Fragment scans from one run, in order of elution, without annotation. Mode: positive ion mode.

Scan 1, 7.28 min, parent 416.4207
High (> 30 %) | 268.299	311.305
Mid (10–30 %) | 119.085
Low (≤ 10 %) | 57.071

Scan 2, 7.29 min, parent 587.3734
High (> 30 %) | 217.018
Mid (10–30 %) | 116.968	195.036	393.036	393.345
Low (≤ 10 %) | 104.107

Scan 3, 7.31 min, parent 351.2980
High (> 30 %) | 83.022	268.299	324.150	351.296
Mid (10–30 %) | 69.071	123.024	138.071	150.071	191.098	212.087	281.134	291.266	311.305
Low (≤ 10 %) | 58.066	83.086	92.020	105.070	109.045	133.104	171.120	239.098	253.113	266.108	310.310

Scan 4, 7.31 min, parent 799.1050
High (> 30 %) | 217.018
Mid (10–30 %) | 184.073	411.046
Low (≤ 10 %) | 104.107

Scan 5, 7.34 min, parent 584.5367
High (> 30 %) | 58.066	116.968	195.036	584.536
Mid (10–30 %) | 140.143	445.401	472.414
Low (≤ 10 %) | 64.949	92.021	333.278	348.287

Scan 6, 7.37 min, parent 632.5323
High (> 30 %) | 396.456
Mid (10–30 %) | 116.968	237.082	397.460
Low (≤ 10 %) | 195.036

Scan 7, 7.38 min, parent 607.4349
High (> 30 %) | 326.162	590.408
Mid (10–30 %) | 57.071	217.018	242.105	243.089	506.352	591.412
Low (≤ 10 %) | 89.060	159.032	252.090	327.165	413.266

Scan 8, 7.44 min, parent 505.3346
High (> 30 %) | 116.968	195.036
Mid (10–30 %) | 59.061
Low (≤ 10 %) | 268.141

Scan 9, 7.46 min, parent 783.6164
High (> 30 %) | 249.067	305.130	361.192	417.255	473.317
Low (≤ 10 %) | 57.071	184.073	195.036	306.134	362.196	413.266	474.322

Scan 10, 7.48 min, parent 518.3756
High (> 30 %) | 305.130	361.192	417.255	473.317
Mid (10–30 %) | 249.067
Low (≤ 10 %) | 57.071	362.195	474.321	518.376

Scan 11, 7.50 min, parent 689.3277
High (> 30 %) | 217.018	495.299
Mid (10–30 %) | 496.304
Low (≤ 10 %) | 55.034

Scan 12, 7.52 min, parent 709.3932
High (> 30 %) | 116.968	195.036	237.083
Mid (10–30 %) | 134.978
Low (≤ 10 %) | 152.989

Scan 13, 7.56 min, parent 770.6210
High (> 30 %) | 305.130	361.192	417.254	473.318
Mid (10–30 %) | 249.067
Low (≤ 10 %) | 57.071	298.346	362.197	418.259	474.320

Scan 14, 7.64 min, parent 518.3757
High (> 30 %) | 305.130	361.192	417.254	473.317
Mid (10–30 %) | 249.067
Low (≤ 10 %) | 57.071	362.196	474.320	518.376

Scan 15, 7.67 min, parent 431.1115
High (> 30 %) | 116.968	195.036	237.083
Mid (10–30 %) | 59.061	268.300
Low (≤ 10 %) | 60.082	134.978

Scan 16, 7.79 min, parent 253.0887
High (> 30 %) | 59.061	108.927	116.968	195.036
Mid (10–30 %) | 132.963	168.984
Low (≤ 10 %) | 126.937	193.003

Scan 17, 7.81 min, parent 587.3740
High (> 30 %) | 217.018
Mid (10–30 %) | 116.968	195.036	393.035	393.345
Low (≤ 10 %) | 196.040

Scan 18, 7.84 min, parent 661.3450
High (> 30 %) | 184.073	195.036	397.274	467.315
Mid (10–30 %) | 116.968
Low (≤ 10 %) | 65.970	66.072	70.066	143.014	143.097

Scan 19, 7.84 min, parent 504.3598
High (> 30 %) | 59.061	116.968	195.036	235.052	291.114	347.177	459.302	504.360
Mid (10–30 %) | 57.071	403.241
Low (≤ 10 %) | 69.071	71.086	81.071	95.086	103.021	105.001	251.201	348.180	460.302

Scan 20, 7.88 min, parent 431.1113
High (> 30 %) | 116.968	195.036	237.082
Mid (10–30 %) | 59.061	268.299
Low (≤ 10 %) | 92.019	92.025	134.978	311.303

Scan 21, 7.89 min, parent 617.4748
High (> 30 %) | 617.475
Mid (10–30 %) | 339.250
Low (≤ 10 %) | 53.012	59.061	76.934	92.023	110.146	120.081	337.235	363.694

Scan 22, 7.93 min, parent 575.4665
High (> 30 %) | 67.055	81.070	83.086	95.086	97.102	107.086	109.102	119.086	121.101	389.340	403.356	557.459	575.473
Mid (10–30 %) | 55.055	69.070	71.086	79.055	91.055	93.070	105.070	125.096	133.101	135.117	149.133	161.131	175.148	291.230	539.444

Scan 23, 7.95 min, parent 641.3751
High (> 30 %) | 116.968	195.036
Mid (10–30 %) | 89.060

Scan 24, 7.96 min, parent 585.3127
High (> 30 %) | 116.968	195.036	262.045
Mid (10–30 %) | 152.026	198.031	308.050
Low (≤ 10 %) | 73.029	125.015

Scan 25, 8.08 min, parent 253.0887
High (> 30 %) | 59.061	108.927	116.968	195.036
Mid (10–30 %) | 132.963	168.984
Low (≤ 10 %) | 126.937	150.956	193.002

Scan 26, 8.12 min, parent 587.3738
High (> 30 %) | 217.018
Mid (10–30 %) | 116.968	195.036	393.036	393.344
Low (≤ 10 %) | 196.039

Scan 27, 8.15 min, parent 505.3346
High (> 30 %) | 59.061	116.968	195.036
Mid (10–30 %) | 60.082	95.086
Low (≤ 10 %) | 92.020	211.130	469.402	487.412

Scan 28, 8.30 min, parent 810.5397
High (> 30 %) | 184.073
Mid (10–30 %) | 86.097	125.000	810.539

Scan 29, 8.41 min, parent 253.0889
High (> 30 %) | 59.061	108.927	116.968	195.036
Mid (10–30 %) | 168.984
Low (≤ 10 %) | 92.023	126.937	132.963	211.031

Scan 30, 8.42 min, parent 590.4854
High (> 30 %) | 116.968	195.036	237.083	354.409
Low (≤ 10 %) | 81.070	134.978	152.989	238.087	355.413

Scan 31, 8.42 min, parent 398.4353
High (> 30 %) | 398.434
Mid (10–30 %) | 72.081	380.426
Low (≤ 10 %) | 57.071	58.066	69.070	71.086	86.097	95.085	165.908	323.332	338.341	366.334	381.428

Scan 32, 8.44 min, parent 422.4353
High (> 30 %) | 422.432
Mid (10–30 %) | 70.066
Low (≤ 10 %) | 55.055	56.050	57.070	69.070	71.086	83.086	85.101	89.060	95.086	112.075	114.091	124.075	128.106	284.330	336.360	404.422

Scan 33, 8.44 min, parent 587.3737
High (> 30 %) | 217.018
Mid (10–30 %) | 116.968	195.036	393.036	393.344

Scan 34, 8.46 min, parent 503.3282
High (> 30 %) | 251.046	307.109	363.171	391.202	447.264	503.326
Mid (10–30 %) | 57.071	92.020	335.141
Low (≤ 10 %) | 279.078	392.207	432.685	448.267

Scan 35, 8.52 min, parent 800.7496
High (> 30 %) | 184.073	354.409
Mid (10–30 %) | 86.097
Low (≤ 10 %) | 125.000	185.077	217.018	355.412	782.562

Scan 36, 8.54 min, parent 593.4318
High (> 30 %) | 120.081
Mid (10–30 %) | 116.968	195.036	428.353
Low (≤ 10 %) | 59.061	166.086	237.083	400.356

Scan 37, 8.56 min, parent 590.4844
High (> 30 %) | 116.968	195.036	237.082	354.409
Low (≤ 10 %) | 134.978	152.989	238.086	355.411

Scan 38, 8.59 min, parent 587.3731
High (> 30 %) | 217.018
Mid (10–30 %) | 393.036	393.344
Low (≤ 10 %) | 116.968	195.036

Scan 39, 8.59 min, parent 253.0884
High (> 30 %) | 59.061	108.927	116.968	168.983	195.036
Mid (10–30 %) | 132.963
Low (≤ 10 %) | 150.955

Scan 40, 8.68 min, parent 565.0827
High (> 30 %) | 116.968	195.036	371.054
Low (≤ 10 %) | 89.060	268.950	310.997	329.006

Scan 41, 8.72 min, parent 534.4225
High (> 30 %) | 116.968	195.036
Mid (10–30 %) | 340.393

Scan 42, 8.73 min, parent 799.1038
High (> 30 %) | 217.018
Mid (10–30 %) | 184.073	411.046

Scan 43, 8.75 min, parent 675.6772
High (> 30 %) | 184.073
Mid (10–30 %) | 86.097	185.077
Low (≤ 10 %) | 125.000	186.078	338.341

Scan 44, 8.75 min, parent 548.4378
High (> 30 %) | 354.409
Mid (10–30 %) | 195.036	355.412
Low (≤ 10 %) | 100.113	116.968

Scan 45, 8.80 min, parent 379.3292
High (> 30 %) | 83.022	379.329
Mid (10–30 %) | 296.330	319.296
Low (≤ 10 %) | 92.023

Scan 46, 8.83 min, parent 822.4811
High (> 30 %) | 86.097	184.073
Mid (10–30 %) | 639.498
Low (≤ 10 %) | 125.000	146.982	763.477	804.539

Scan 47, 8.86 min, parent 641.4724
High (> 30 %) | 116.968	195.036	361.232	641.473
Low (≤ 10 %) | 59.061	359.217	362.234

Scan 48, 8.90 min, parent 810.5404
High (> 30 %) | 184.073
Mid (10–30 %) | 86.097	810.539
Low (≤ 10 %) | 125.000

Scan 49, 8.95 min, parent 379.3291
High (> 30 %) | 83.022	110.060	348.325	379.329
Mid (10–30 %) | 319.297
Low (≤ 10 %) | 92.022	296.331

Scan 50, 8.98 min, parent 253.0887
High (> 30 %) | 59.061	108.927	116.968	195.036
Mid (10–30 %) | 168.984
Low (≤ 10 %) | 92.021	132.962

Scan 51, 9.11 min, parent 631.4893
High (> 30 %) | 631.487
Mid (10–30 %) | 351.250
Low (≤ 10 %) | 59.994	69.012	80.041	90.124	92.019	92.025	118.992	122.123

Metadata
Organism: Homo sapiens
Mass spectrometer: Q-Exactive MS
Study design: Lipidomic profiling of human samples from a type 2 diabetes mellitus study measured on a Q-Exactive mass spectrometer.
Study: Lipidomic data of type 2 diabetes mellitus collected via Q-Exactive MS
